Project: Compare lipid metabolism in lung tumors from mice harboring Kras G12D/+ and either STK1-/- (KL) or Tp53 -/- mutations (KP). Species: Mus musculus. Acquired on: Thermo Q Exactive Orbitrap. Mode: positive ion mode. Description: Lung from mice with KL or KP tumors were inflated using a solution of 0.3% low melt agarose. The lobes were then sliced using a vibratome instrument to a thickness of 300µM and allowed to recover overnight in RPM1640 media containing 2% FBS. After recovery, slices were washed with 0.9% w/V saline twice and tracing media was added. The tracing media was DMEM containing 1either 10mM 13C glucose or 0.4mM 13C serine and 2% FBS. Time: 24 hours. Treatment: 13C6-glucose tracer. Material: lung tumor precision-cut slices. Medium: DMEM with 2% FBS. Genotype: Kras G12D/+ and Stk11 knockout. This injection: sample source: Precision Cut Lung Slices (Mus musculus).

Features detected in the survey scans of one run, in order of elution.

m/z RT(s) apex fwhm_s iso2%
454.373 398 3.3e6 5 6
666.433 398 1.3e6 5 -
532.351 398 3.1e6 4 5
496.419 398 3.0e6 4 -
652.418 398 1.9e6 4 10
576.377 398 1.2e6 4 -
339.289 399 6.6e6 5 -
488.325 399 5.3e6 4 4
364.342 399 4.5e6 5 3
444.299 399 3.6e6 4 4
347.315 399 3.4e6 4 -
408.368 399 3.3e6 4 -
452.394 399 3.3e6 4 -
511.302 399 1.9e6 4 -
391.341 399 1.8e6 4 13
342.299 399 1.0e6 6 -
332.331 400 8.1e6 10 3
581.308 400 4.0e6 5 6
500.276 400 2.1e6 5 -
599.319 400 1.8e6 5 -
655.315 401 2.9e6 5 9
487.356 401 2.8e6 6 -
482.324 401 1.1e7 7 4
485.334 401 1.5e6 7 -
509.374 401 1.4e6 6 -
507.366 401 1.4e6 6 -
511.381 401 1.2e6 5 -
410.347 402 2.1e6 6 -
508.370 402 1.1e6 5 -
524.297 402 6.4e6 6 5
403.232 403 2.7e6 5 -
600.350 404 3.7e6 5 6
519.315 404 4.7e6 9 4
532.279 406 4.0e6 9 -
688.415 406 2.8e6 6 9
553.372 406 2.1e6 11 -
445.308 406 1.2e6 5 -
455.287 407 3.4e6 6 4
366.321 407 1.1e6 5 -
339.289 407 4.3e6 6 -
475.281 407 3.4e6 5 4
349.294 407 1.4e6 5 10
517.322 407 1.3e6 4 -
493.293 408 8.4e6 5 -
533.284 408 2.6e6 6 -
555.376 408 1.5e6 6 -
499.311 408 1.2e6 5 16
511.303 409 9.7e6 5 5
559.323 409 5.0e6 5 6
542.321 410 1.0e7 7 -
424.342 410 6.8e6 5 4
545.332 410 2.3e6 6 -
332.320 410 1.6e6 6 -
600.467 411 1.2e6 6 8
454.329 412 1.2e7 6 3
571.349 412 8.3e6 6 4
574.339 412 3.3e6 5 6
313.321 412 2.9e6 13 -
452.313 412 1.7e6 6 -
592.350 412 1.7e6 5 5
448.342 412 5.0e6 6 3
476.311 412 1.1e6 7 -
485.334 413 7.3e6 6 -
509.337 413 2.1e6 6 -
305.268 413 1.5e6 5 -
569.332 413 1.5e6 7 -
504.306 414 6.6e6 6 4
365.381 414 5.1e6 5 2
517.330 414 4.6e6 6 4
556.441 415 1.6e6 5 8
364.374 415 1.1e6 5 -
478.293 415 8.7e6 6 5
481.303 415 2.1e6 5 -
508.339 416 2.5e6 6 -
526.292 417 1.1e7 5 6
529.302 417 3.6e6 5 5
524.274 417 2.5e6 4 -
548.274 417 1.1e6 4 -
361.273 417 1.1e6 5 -
410.266 417 5.2e6 5 2
505.302 417 4.5e6 5 3
412.282 417 1.9e6 5 -
348.274 417 1.6e6 5 -
445.308 418 6.5e6 5 3
311.294 418 3.1e6 5 -
706.464 418 1.9e6 4 10
590.321 420 1.0e7 7 6
543.325 420 4.9e6 7 -
504.334 420 3.4e6 5 -
486.323 420 3.3e6 5 -
512.416 420 2.3e6 5 -
332.320 420 1.6e6 5 -
593.331 420 1.5e6 7 -
326.378 422 6.3e6 9 4
558.295 422 1.6e6 7 -
569.333 423 2.3e6 4 -
582.295 423 1.5e6 6 -
443.326 423 1.1e6 5 -
468.389 424 2.5e6 5 -
341.305 425 2.0e6 6 -
548.274 425 1.2e6 8 -
356.315 425 1.1e6 4 -
524.274 425 1.8e6 9 -
480.345 425 1.6e6 6 -
694.464 425 1.3e6 5 -
422.323 425 1.2e6 7 -
570.355 426 2.7e6 5 -
412.382 426 1.5e6 6 -
410.375 426 1.5e6 6 -
529.302 426 1.1e7 5 5
481.302 426 5.5e6 6 5
505.302 427 1.2e7 6 4
508.339 427 5.9e6 9 5
504.365 427 3.0e6 6 -
509.383 427 1.1e7 6 -
511.389 427 1.1e7 6 -
513.396 427 7.9e6 6 -
507.376 427 7.3e6 6 -
508.379 427 6.8e6 6 -
510.386 427 6.3e6 6 -
506.372 427 5.4e6 6 -
505.369 427 4.3e6 6 -
515.403 427 2.4e6 6 -
503.362 427 2.3e6 6 -
526.313 428 2.2e6 7 -
638.402 428 1.1e6 7 -
424.363 430 2.5e6 5 -
555.388 431 1.3e6 6 -
546.355 432 3.1e6 6 7
644.376 432 1.2e6 6 -
457.303 433 6.5e6 5 4
313.273 433 3.9e6 6 -
289.323 433 2.5e6 7 -
476.275 433 2.0e6 4 -
436.282 433 1.2e6 6 -
622.407 434 1.1e6 8 -
307.333 434 3.0e6 7 -
636.423 434 1.6e6 5 -
351.229 435 8.7e6 4 3
300.289 435 8.4e6 6 -
282.279 435 7.9e6 6 2
580.360 435 6.1e6 5 5
399.358 435 8.3e6 4 3
329.247 435 3.0e6 4 4
648.384 435 2.0e6 4 5
421.340 435 1.3e6 4 -
373.211 435 1.0e6 4 -
573.365 436 3.8e6 4 9
592.337 436 2.7e6 3 -
380.337 436 1.9e6 4 -
363.310 436 1.8e6 4 -
623.316 436 1.4e6 3 -
343.295 436 1.4e6 8 -
597.386 436 1.0e6 5 -
583.323 436 1.2e7 4 7
601.334 436 6.2e6 4 8
586.333 436 2.2e6 4 19
341.305 436 2.2e6 6 -
417.336 436 1.6e6 4 -
285.242 436 1.5e6 4 -
604.344 436 1.1e6 4 -
519.325 437 9.6e6 27 -
521.331 437 5.4e6 26 -
526.313 438 1.1e7 7 6
479.333 439 1.0e6 7 -
479.324 439 1.2e6 3 -
515.313 439 1.1e6 8 -
504.365 440 8.9e6 7 -
505.369 440 1.1e7 7 -
515.403 440 7.0e6 7 -
503.361 440 5.1e6 7 -
404.315 440 2.9e6 6 -
478.329 441 3.4e6 6 -
525.365 443 9.1e6 6 -
528.308 443 2.7e6 6 -
370.331 443 1.9e6 6 -
549.365 443 1.8e6 6 -
426.357 444 8.4e6 7 7
546.355 444 6.6e6 7 11
322.274 444 1.5e6 5 -
526.368 444 2.0e6 7 -
319.284 444 1.4e6 6 -
315.174 445 3.2e6 5 -
495.310 445 1.3e6 6 -
513.318 445 1.5e6 5 -
465.329 446 2.1e6 5 -
471.350 446 1.9e6 5 -
288.252 446 7.4e6 5 4
306.263 446 5.1e6 6 -
622.407 446 3.3e6 11 -
534.295 446 3.2e6 17 -
467.336 446 3.1e6 5 -
469.343 446 2.8e6 6 -
436.282 446 2.6e6 6 -
510.355 446 2.5e6 6 -
313.273 446 2.0e6 9 -
475.297 446 1.9e6 6 -
463.322 446 1.2e6 5 -
298.286 446 1.2e6 6 -
336.326 446 1.1e6 8 -
